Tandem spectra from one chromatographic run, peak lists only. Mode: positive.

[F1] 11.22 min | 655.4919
mass, Rel. Int.
95.085, 104
112.116, 95
133.097, 97
151.146, 110
158.960, 92
169.193, 119
179.065, 100
187.142, 109
208.891, 105
217.060, 85
261.163, 87
313.273, 100
336.265, 119
438.023, 109
459.298, 94
466.032, 107
519.263, 97
549.469, 107
588.528, 244
589.533, 122
599.489, 99
655.492, 999

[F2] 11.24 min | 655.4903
mass, Rel. Int.
101.068, 123
164.153, 114
201.164, 121
209.216, 102
216.782, 110
225.123, 121
241.095, 104
261.218, 117
264.273, 148
296.918, 97
332.290, 104
352.253, 106
370.225, 102
419.396, 104
514.512, 98
524.481, 98
560.380, 112
561.382, 98
588.531, 236
610.024, 106
637.582, 104
655.487, 999

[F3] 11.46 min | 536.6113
mass, Rel. Int.
147.066, 194
149.046, 192
162.053, 148
189.978, 117
254.286, 123
262.253, 620
263.254, 144
280.263, 232
281.052, 254
282.279, 649
282.318, 135
284.288, 119
299.062, 467
299.304, 244
301.056, 250
343.989, 117
344.972, 156
355.075, 144
359.029, 163
424.016, 117
520.422, 131
536.608, 999

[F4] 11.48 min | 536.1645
mass, Rel. Int.
147.063, 265
149.043, 445
167.053, 240
223.061, 265
225.042, 321
239.087, 232
262.250, 351
281.048, 448
281.296, 391
282.280, 650
283.277, 408
299.061, 999
299.302, 304
300.059, 435
344.970, 319
359.028, 416
361.036, 242
415.034, 638
416.033, 393
417.026, 416
503.103, 603
533.363, 213

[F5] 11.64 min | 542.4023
mass, Rel. Int.
52.915, 149
90.978, 144
137.094, 134
168.038, 170
176.062, 225
190.011, 180
219.053, 137
262.176, 134
268.177, 149
270.186, 999
271.181, 189
283.254, 158
304.173, 302
305.179, 201
337.115, 144
372.185, 132
403.333, 137
419.020, 139
494.551, 139
499.270, 273
540.543, 196
542.398, 204

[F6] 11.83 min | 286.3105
mass, Rel. Int.
80.954, 112
103.050, 104
119.082, 97
121.069, 124
128.048, 97
133.051, 116
146.057, 319
147.068, 307
148.102, 117
168.023, 119
175.063, 844
176.067, 250
186.053, 999
186.089, 116
187.059, 179
188.070, 374
189.073, 195
210.082, 98
214.079, 98
245.179, 105
277.264, 143
278.961, 98

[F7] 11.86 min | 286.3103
mass, Rel. Int.
122.073, 192
143.072, 241
144.078, 215
147.064, 170
156.929, 279
172.072, 192
174.062, 211
175.063, 939
176.064, 437
185.083, 219
186.055, 999
187.058, 256
188.068, 897
188.101, 245
189.078, 200
199.069, 181
200.072, 185
202.098, 298
210.088, 226
245.117, 196
284.158, 158
284.342, 204

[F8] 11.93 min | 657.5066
mass, Rel. Int.
87.040, 132
131.034, 141
183.142, 139
227.239, 155
239.239, 143
264.291, 125
270.179, 143
276.192, 155
299.306, 139
317.155, 197
319.224, 214
320.228, 148
335.252, 146
338.280, 129
371.223, 125
375.297, 125
387.143, 125
415.245, 136
499.473, 139
588.523, 331
614.272, 160
657.503, 999

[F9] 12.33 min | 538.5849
mass, Rel. Int.
107.082, 133
135.005, 133
184.978, 155
190.012, 138
254.293, 155
255.282, 145
256.269, 150
264.270, 217
265.268, 138
268.297, 190
282.277, 910
284.296, 167
292.304, 140
310.303, 162
336.364, 160
337.370, 199
349.184, 175
403.081, 138
424.392, 140
479.537, 153
492.460, 143
536.607, 999

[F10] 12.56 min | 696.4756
mass, Rel. Int.
111.112, 95
164.010, 75
173.080, 77
184.074, 82
239.234, 82
263.123, 77
268.125, 82
377.237, 82
438.685, 85
464.510, 75
497.313, 75
533.322, 98
557.676, 110
558.447, 85
560.499, 999
561.508, 345
561.589, 85
562.501, 302
577.510, 75
600.531, 117
631.503, 82
694.656, 88

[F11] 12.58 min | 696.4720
mass, Rel. Int.
102.071, 51
137.134, 50
176.061, 59
286.253, 74
289.200, 66
334.187, 54
369.360, 99
414.739, 50
417.241, 51
466.530, 66
542.496, 59
550.545, 58
554.517, 55
560.499, 999
560.605, 58
561.503, 343
562.508, 92
578.523, 53
638.546, 53
639.482, 81
693.574, 53
694.618, 64

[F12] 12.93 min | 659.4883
mass, Rel. Int.
133.086, 138
158.963, 157
162.051, 117
162.996, 187
166.092, 111
205.100, 149
226.935, 149
227.202, 121
264.268, 119
294.266, 119
363.263, 132
383.126, 119
439.206, 187
495.264, 780
551.331, 999
552.337, 115
591.500, 293
592.499, 306
607.390, 482
608.408, 121
644.554, 185
645.726, 128

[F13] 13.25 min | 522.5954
mass, Rel. Int.
90.974, 74
101.059, 66
109.103, 101
134.998, 68
155.010, 54
182.897, 97
184.074, 71
200.950, 81
241.110, 76
263.139, 67
316.961, 77
321.151, 56
356.151, 76
381.322, 67
381.660, 81
402.783, 84
415.266, 46
464.514, 74
503.257, 57
504.248, 46
520.585, 157
522.595, 999

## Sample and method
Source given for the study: Homo sapiens
Acquired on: maXis
Preparation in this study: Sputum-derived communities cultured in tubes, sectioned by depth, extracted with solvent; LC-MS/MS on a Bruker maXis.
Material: sputum culture section
Treatment: untreated
Dataset: 3D WinCF Tubes
Repository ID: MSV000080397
